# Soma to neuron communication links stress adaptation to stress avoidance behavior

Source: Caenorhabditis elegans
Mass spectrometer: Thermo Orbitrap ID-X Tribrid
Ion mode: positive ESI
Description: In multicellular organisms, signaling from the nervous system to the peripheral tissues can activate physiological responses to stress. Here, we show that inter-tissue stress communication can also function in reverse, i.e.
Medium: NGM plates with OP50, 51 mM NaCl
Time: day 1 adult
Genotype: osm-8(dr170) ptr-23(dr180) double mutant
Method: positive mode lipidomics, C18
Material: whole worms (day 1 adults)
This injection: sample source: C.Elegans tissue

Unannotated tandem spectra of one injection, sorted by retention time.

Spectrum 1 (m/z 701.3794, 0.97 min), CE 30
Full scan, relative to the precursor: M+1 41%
masses: [287.175, 184.073, 133.076, 288.179]
heights: [100, 15, 7, 6]

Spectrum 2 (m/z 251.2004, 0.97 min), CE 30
masses: [109.101, 121.101, 151.112, 135.117, 247.823, 191.178, 137.133, 149.133, 233.152, 79.054]
heights: [100, 75, 65, 59, 53, 49, 48, 48, 46, 44]

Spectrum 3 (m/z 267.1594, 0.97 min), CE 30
masses: [249.185, 121.101, 111.080, 123.117, 123.080, 109.064, 133.076, 105.959, 133.101, 155.070]
heights: [100, 95, 95, 72, 64, 63, 60, 52, 52, 50]

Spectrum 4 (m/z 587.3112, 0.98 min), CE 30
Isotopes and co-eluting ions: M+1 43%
masses: [173.107]
heights: [100]

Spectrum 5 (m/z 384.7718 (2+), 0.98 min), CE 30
masses: [384.772, 334.728, 102.091, 585.374, 335.229, 234.177, 123.117, 284.683, 193.138, 202.108]
heights: [100, 47, 39, 19, 19, 16, 13, 11, 8, 7]

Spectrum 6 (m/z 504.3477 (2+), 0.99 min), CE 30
masses: [504.349, 334.728, 824.525, 123.117, 341.242, 140.143, 335.229, 202.107, 585.375, 825.531]
heights: [100, 45, 29, 22, 21, 21, 16, 16, 16, 14]

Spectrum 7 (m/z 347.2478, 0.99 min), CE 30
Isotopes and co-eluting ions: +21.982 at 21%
masses: [347.250, 199.731, 240.354]
heights: [100, 5, 5]

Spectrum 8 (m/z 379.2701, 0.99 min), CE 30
masses: [379.273, 84.943, 167.052, 94.162, 329.452, 131.610, 77.322, 56.114, 90.672]
heights: [100, 15, 14, 13, 12, 12, 12, 12, 11]

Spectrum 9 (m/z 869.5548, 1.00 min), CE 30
masses: [869.556, 184.073, 455.168, 454.171, 184.170, 102.091, 453.168, 385.273, 123.117, 202.106]
heights: [100, 44, 40, 30, 20, 19, 18, 10, 9, 9]

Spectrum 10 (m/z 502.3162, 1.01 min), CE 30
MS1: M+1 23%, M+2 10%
masses: [88.112, 89.107, 72.081]
heights: [100, 5, 4]

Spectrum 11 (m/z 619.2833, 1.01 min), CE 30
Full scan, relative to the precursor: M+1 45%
masses: [205.079, 164.040]
heights: [100, 10]

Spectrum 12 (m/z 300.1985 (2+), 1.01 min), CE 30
masses: [250.154, 193.138, 143.094, 216.122, 300.199, 123.117, 202.108, 459.272, 250.656, 302.196]
heights: [100, 82, 60, 58, 51, 47, 25, 24, 21, 20]

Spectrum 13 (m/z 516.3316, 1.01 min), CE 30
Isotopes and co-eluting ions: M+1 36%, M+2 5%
masses: [102.127]
heights: [100]

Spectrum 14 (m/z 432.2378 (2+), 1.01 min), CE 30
masses: [119.085, 120.089, 135.080, 376.259, 136.084, 334.728, 121.092, 434.780, 202.107, 102.091]
heights: [100, 69, 32, 28, 25, 21, 20, 19, 14, 13]

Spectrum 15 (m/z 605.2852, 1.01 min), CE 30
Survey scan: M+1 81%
masses: [191.082, 478.925, 278.246, 308.829, 257.745]
heights: [100, 11, 9, 8, 8]

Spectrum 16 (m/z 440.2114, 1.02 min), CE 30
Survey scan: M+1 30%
masses: [440.212, 88.112, 176.092, 74.038]
heights: [100, 6, 5, 4]

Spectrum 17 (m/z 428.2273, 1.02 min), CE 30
masses: [428.224, 346.149, 88.112, 133.065, 378.785]
heights: [100, 85, 52, 29, 23]

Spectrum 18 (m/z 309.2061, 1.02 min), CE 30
masses: [309.203, 123.117, 61.960, 97.066, 124.008]
heights: [100, 70, 55, 55, 54]

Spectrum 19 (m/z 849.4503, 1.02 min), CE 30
masses: [119.085, 184.073, 120.089, 135.081, 282.143, 134.023, 189.104]
heights: [100, 55, 43, 38, 13, 12, 11]

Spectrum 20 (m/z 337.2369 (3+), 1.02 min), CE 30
masses: [123.117, 413.268, 312.715, 563.797, 425.013, 393.623]
heights: [100, 70, 61, 52, 46, 45]

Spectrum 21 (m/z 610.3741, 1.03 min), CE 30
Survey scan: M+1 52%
masses: [196.169, 138.886, 483.701, 115.149]
heights: [100, 15, 15, 15]

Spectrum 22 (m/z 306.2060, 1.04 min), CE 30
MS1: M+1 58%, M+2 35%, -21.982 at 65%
masses: [306.205, 206.119, 149.060, 113.060, 147.905]
heights: [100, 35, 25, 25, 20]

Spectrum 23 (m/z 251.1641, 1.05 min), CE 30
masses: [151.112, 123.080, 80.773, 127.422, 214.305, 82.701]
heights: [100, 82, 65, 57, 53, 50]

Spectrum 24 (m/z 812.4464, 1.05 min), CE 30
masses: [398.241, 184.074, 184.169, 166.159, 467.348, 374.024]
heights: [100, 32, 6, 4, 4, 3]

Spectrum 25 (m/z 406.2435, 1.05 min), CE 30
masses: [364.127, 271.918]
heights: [100, 96]

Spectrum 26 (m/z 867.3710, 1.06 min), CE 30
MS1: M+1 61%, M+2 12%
masses: [453.167, 184.073, 437.194, 454.173]
heights: [100, 19, 9, 6]

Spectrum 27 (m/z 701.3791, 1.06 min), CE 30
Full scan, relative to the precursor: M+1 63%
masses: [287.175, 184.073, 288.177, 133.076]
heights: [100, 11, 6, 3]

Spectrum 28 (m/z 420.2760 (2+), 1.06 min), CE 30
masses: [312.714, 376.259, 216.123, 123.117, 202.107, 420.280, 313.215, 541.349, 212.165, 140.144]
heights: [100, 77, 62, 48, 43, 41, 32, 31, 19, 18]

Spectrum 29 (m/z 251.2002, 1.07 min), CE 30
masses: [82.899, 92.069, 70.962, 180.959]
heights: [100, 98, 95, 90]

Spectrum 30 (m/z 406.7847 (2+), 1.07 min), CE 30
masses: [376.261, 334.729, 406.784, 123.117, 220.422, 102.092, 618.284, 112.066, 217.943, 203.448]
heights: [100, 55, 54, 37, 36, 34, 33, 30, 30, 28]

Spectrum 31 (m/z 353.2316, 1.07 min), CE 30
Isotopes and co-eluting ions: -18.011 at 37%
masses: [221.170, 123.117, 177.963, 121.101, 335.107, 308.147]
heights: [100, 95, 91, 90, 88, 87]

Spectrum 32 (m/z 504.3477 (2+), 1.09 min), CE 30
masses: [504.348, 334.728, 140.143, 353.753, 454.304, 341.244, 123.116, 585.375, 202.107, 375.764]
heights: [100, 26, 17, 17, 16, 15, 14, 14, 12, 10]

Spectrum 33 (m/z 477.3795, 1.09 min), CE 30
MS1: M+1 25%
masses: [102.127]
heights: [100]

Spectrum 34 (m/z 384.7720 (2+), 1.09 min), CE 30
masses: [384.772, 334.728, 102.091, 284.685, 123.117, 585.376, 335.229, 202.108, 285.187, 193.138]
heights: [100, 44, 27, 22, 19, 18, 15, 11, 10, 9]

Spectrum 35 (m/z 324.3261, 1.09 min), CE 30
masses: [324.327, 95.085, 163.894, 64.970, 113.060]
heights: [100, 8, 6, 6, 6]

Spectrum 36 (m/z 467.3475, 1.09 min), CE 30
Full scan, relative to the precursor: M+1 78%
masses: [385.270, 467.349, 102.091, 202.108, 225.112, 166.159, 55.018, 386.273, 123.117, 84.081]
heights: [100, 40, 27, 14, 10, 10, 8, 6, 6, 5]

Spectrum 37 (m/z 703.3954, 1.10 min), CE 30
masses: [289.191, 184.073, 287.175, 288.181, 133.076, 289.232]
heights: [100, 14, 8, 7, 5, 5]

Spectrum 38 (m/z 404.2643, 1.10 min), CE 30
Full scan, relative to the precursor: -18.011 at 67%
masses: [331.130, 173.344, 53.749, 143.020, 88.112, 111.271, 104.272]
heights: [100, 93, 86, 85, 82, 80, 80]

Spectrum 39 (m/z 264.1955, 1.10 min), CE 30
masses: [264.193, 110.096, 143.191, 96.052]
heights: [100, 90, 66, 60]

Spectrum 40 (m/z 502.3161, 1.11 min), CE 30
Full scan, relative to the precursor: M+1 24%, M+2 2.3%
masses: [88.112]
heights: [100]

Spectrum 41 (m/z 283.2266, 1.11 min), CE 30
masses: [135.117, 123.117, 265.217, 109.101, 283.229, 83.049, 123.081, 97.065, 115.075, 135.081]
heights: [100, 86, 65, 62, 62, 60, 55, 52, 50, 44]

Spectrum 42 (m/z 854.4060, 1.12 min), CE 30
masses: [438.196, 439.199, 437.193, 184.073, 440.203]
heights: [100, 84, 57, 35, 31]

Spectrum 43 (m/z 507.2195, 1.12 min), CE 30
masses: [293.161, 236.103, 123.117, 253.130, 298.201, 132.138, 234.177, 300.213, 391.846]
heights: [100, 65, 22, 7, 5, 4, 4, 4, 4]

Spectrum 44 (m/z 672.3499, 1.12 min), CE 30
masses: [184.073, 192.753, 370.250]
heights: [100, 3, 3]

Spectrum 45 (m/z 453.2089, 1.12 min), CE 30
masses: [283.114, 381.190, 299.203, 101.916, 101.900]
heights: [100, 49, 46, 23, 22]

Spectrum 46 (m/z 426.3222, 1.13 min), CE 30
masses: [202.108, 393.840, 362.844, 51.007]
heights: [100, 81, 79, 69]

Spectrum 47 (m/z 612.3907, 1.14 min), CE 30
masses: [198.186, 612.400, 184.075, 278.247, 434.330, 418.792, 366.677, 140.087]
heights: [100, 88, 55, 39, 35, 34, 33, 30]

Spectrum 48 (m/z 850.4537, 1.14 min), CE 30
masses: [437.193]
heights: [100]

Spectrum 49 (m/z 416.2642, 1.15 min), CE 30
masses: [119.085, 120.089]
heights: [100, 56]

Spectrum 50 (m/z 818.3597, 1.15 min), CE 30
masses: [113.059, 173.095, 184.073, 119.086, 305.153, 437.193]
heights: [100, 17, 16, 9, 5, 3]

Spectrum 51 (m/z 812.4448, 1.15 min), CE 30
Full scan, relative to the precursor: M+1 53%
masses: [399.246, 398.243, 184.072, 437.192, 761.225, 243.797, 492.543]
heights: [100, 100, 70, 18, 14, 14, 14]

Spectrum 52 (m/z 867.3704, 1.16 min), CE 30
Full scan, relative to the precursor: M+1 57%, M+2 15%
masses: [453.167, 184.073, 437.193, 454.172]
heights: [100, 18, 18, 4]

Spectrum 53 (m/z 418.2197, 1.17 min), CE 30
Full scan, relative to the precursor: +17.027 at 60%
masses: [119.085, 120.089, 121.092]
heights: [100, 93, 24]

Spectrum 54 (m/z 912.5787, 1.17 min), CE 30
masses: [912.580, 184.073, 184.169, 246.134, 529.316, 328.211, 385.269, 611.391, 166.159, 285.180]
heights: [100, 67, 41, 26, 17, 17, 15, 14, 14, 14]

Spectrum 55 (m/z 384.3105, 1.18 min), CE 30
masses: [88.112, 384.313, 149.024, 123.117, 334.728, 137.097, 82.048, 89.118, 168.961]
heights: [100, 68, 60, 59, 45, 43, 35, 33, 31]

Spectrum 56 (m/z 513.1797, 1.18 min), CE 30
masses: [513.181, 102.091, 453.160, 185.013, 471.167, 202.108, 100.112, 216.123, 119.085, 143.001]
heights: [100, 79, 73, 72, 55, 51, 46, 41, 36, 34]

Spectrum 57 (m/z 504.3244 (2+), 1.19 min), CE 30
masses: [113.060, 454.305, 334.729, 123.117, 312.715, 202.108, 140.144, 585.380, 353.756, 119.086]
heights: [100, 54, 46, 44, 42, 41, 40, 38, 34, 32]

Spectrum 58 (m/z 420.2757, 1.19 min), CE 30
masses: [216.124, 312.716, 123.117, 58.065, 202.107, 420.279, 212.164, 140.143, 71.072, 81.972]
heights: [100, 85, 81, 52, 52, 46, 39, 27, 26, 26]

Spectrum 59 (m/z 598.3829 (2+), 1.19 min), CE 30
masses: [598.382, 184.169, 1012.600, 1013.606, 385.269, 202.106, 935.171, 174.227, 376.073, 160.505]
heights: [100, 30, 29, 29, 16, 15, 10, 10, 9, 9]

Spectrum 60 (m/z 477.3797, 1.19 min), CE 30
masses: [102.128, 60.081, 119.085, 288.246, 414.831]
heights: [100, 41, 36, 31, 29]

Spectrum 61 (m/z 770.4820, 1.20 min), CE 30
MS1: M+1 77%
masses: [184.073, 356.279, 269.582, 185.286, 132.588, 696.837, 120.201, 117.766]
heights: [100, 29, 14, 13, 13, 13, 12, 10]

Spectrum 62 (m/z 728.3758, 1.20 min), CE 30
masses: [184.073, 416.851, 438.197, 437.194, 468.906]
heights: [100, 6, 6, 6, 5]

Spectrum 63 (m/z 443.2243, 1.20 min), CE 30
masses: [119.086, 431.365, 65.070, 78.924]
heights: [100, 75, 72, 71]

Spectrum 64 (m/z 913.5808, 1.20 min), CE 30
masses: [184.073, 913.582, 184.170, 246.133, 612.399, 437.192, 744.072, 129.943, 185.077, 376.865]
heights: [100, 63, 23, 11, 10, 9, 9, 9, 9, 8]

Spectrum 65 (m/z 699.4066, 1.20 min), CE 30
masses: [184.073, 599.308, 699.404, 119.085, 437.190, 176.139, 600.743]
heights: [100, 31, 24, 23, 17, 13, 12]

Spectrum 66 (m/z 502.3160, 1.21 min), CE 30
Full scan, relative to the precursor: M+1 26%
masses: [88.112]
heights: [100]

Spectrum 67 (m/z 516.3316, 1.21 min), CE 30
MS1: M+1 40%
masses: [102.128]
heights: [100]

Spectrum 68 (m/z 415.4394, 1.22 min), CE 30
masses: [119.085, 120.089]
heights: [100, 5]

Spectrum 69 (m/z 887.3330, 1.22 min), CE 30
masses: [184.073, 473.130, 471.109, 472.129, 285.329]
heights: [100, 25, 16, 15, 9]

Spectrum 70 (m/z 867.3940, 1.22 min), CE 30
masses: [453.167, 184.073, 437.193, 454.172]
heights: [100, 15, 14, 7]

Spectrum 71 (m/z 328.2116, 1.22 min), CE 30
masses: [328.208, 188.091, 120.033, 101.925, 65.066]
heights: [100, 78, 50, 47, 47]

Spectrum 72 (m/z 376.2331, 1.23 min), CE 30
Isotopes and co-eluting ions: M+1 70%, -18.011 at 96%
masses: [99.044, 177.986, 244.172]
heights: [100, 68, 57]

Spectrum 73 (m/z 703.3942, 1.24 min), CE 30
masses: [289.190, 184.074, 151.055, 458.571]
heights: [100, 91, 17, 13]

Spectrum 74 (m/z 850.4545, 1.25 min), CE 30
masses: [437.193]
heights: [100]

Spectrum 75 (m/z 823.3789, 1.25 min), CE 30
masses: [437.193, 184.072, 438.196, 437.114]
heights: [100, 11, 4, 3]

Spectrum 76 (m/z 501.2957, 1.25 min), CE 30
masses: [88.112, 87.091]
heights: [100, 16]

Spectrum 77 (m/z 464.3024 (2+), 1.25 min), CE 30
masses: [216.124, 464.304, 356.742, 123.117, 102.091, 413.758, 306.695, 250.132, 260.150, 585.367]
heights: [100, 99, 81, 51, 42, 40, 33, 26, 26, 26]

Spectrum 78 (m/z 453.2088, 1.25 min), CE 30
masses: [449.196, 129.972, 85.923]
heights: [100, 100, 92]

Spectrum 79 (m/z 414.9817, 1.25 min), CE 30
masses: [119.085]
heights: [100]

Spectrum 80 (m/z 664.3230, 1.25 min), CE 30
masses: [184.073, 495.264, 306.710, 359.663, 335.867, 108.978]
heights: [100, 28, 23, 19, 19, 19]

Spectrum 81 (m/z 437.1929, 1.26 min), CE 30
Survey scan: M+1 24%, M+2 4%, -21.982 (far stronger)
masses: [437.193, 303.120]
heights: [100, 1]

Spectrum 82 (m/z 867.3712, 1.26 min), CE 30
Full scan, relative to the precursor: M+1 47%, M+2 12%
masses: [453.168, 184.073, 437.195, 454.172, 453.250]
heights: [100, 23, 13, 6, 5]

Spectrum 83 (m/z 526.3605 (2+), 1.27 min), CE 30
masses: [526.361, 868.551, 869.556, 123.117, 375.766, 202.107, 376.269, 385.269, 284.185, 485.284]
heights: [100, 48, 31, 21, 20, 15, 11, 11, 10, 10]

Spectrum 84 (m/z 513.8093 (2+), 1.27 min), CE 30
masses: [513.811, 216.123, 119.085, 123.116, 184.074, 334.727, 406.748, 202.107, 843.450, 629.321]
heights: [100, 70, 65, 59, 53, 48, 33, 26, 25, 25]

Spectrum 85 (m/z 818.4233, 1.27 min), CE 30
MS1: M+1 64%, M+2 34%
masses: [119.085, 184.073, 135.081, 113.060, 129.068, 793.805, 178.050, 129.055]
heights: [100, 85, 38, 17, 15, 15, 15, 14]

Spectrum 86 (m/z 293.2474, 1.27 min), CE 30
masses: [109.101, 121.101, 293.249, 123.080, 257.118]
heights: [100, 66, 64, 62, 54]

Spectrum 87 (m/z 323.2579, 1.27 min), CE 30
masses: [149.133, 121.101, 323.262, 109.101, 135.117]
heights: [100, 100, 83, 72, 68]

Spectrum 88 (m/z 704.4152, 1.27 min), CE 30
masses: [184.073, 269.822, 629.449, 674.176]
heights: [100, 11, 11, 10]

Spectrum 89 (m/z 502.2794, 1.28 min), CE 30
masses: [88.112]
heights: [100]

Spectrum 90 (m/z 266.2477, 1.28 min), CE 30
masses: [266.247, 51.848]
heights: [100, 5]

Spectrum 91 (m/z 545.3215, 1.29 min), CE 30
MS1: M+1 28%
masses: [131.118, 119.086, 505.065, 80.096]
heights: [100, 10, 4, 3]

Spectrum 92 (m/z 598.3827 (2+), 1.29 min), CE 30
masses: [598.382, 1012.603, 548.337, 447.788, 184.170, 1013.592, 202.108, 406.749, 548.841, 912.524]
heights: [100, 28, 21, 21, 19, 16, 14, 14, 10, 10]

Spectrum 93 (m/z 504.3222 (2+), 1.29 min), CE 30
masses: [113.059, 118.122, 334.729, 119.085, 123.117, 485.291, 341.245, 140.144, 824.530, 353.755]
heights: [100, 40, 23, 17, 16, 15, 15, 13, 12, 12]

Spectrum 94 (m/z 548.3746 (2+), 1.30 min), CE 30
masses: [548.374, 912.582, 498.331, 397.781, 146.118, 356.741, 913.582, 184.169, 398.280, 202.107]
heights: [100, 21, 17, 16, 15, 12, 12, 12, 11, 10]

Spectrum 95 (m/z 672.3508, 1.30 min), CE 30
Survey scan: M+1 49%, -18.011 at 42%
masses: [184.073, 86.097, 83.474]
heights: [100, 5, 4]

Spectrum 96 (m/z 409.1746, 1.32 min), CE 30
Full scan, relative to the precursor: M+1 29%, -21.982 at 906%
masses: [409.175, 187.047, 60.930, 101.936, 252.232, 184.075]
heights: [100, 2, 2, 2, 2, 2]

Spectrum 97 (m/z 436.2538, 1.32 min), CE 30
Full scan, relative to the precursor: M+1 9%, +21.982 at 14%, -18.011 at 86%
masses: [303.121, 99.044, 184.634, 235.428]
heights: [100, 84, 65, 63]

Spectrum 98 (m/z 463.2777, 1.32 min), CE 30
masses: [123.117, 120.089, 119.086, 216.124, 59.060, 306.697, 168.068, 134.128]
heights: [100, 96, 94, 83, 59, 50, 45, 42]

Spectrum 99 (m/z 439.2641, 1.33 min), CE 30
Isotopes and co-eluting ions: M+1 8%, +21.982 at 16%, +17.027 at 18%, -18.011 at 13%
masses: [267.251, 266.248, 59.060, 189.805]
heights: [100, 29, 8, 8]

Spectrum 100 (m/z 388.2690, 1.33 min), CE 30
masses: [332.134, 331.131, 175.016, 184.169, 176.019, 276.072, 232.082, 88.112, 275.068, 231.079]
heights: [100, 28, 23, 12, 7, 7, 6, 6, 6, 5]
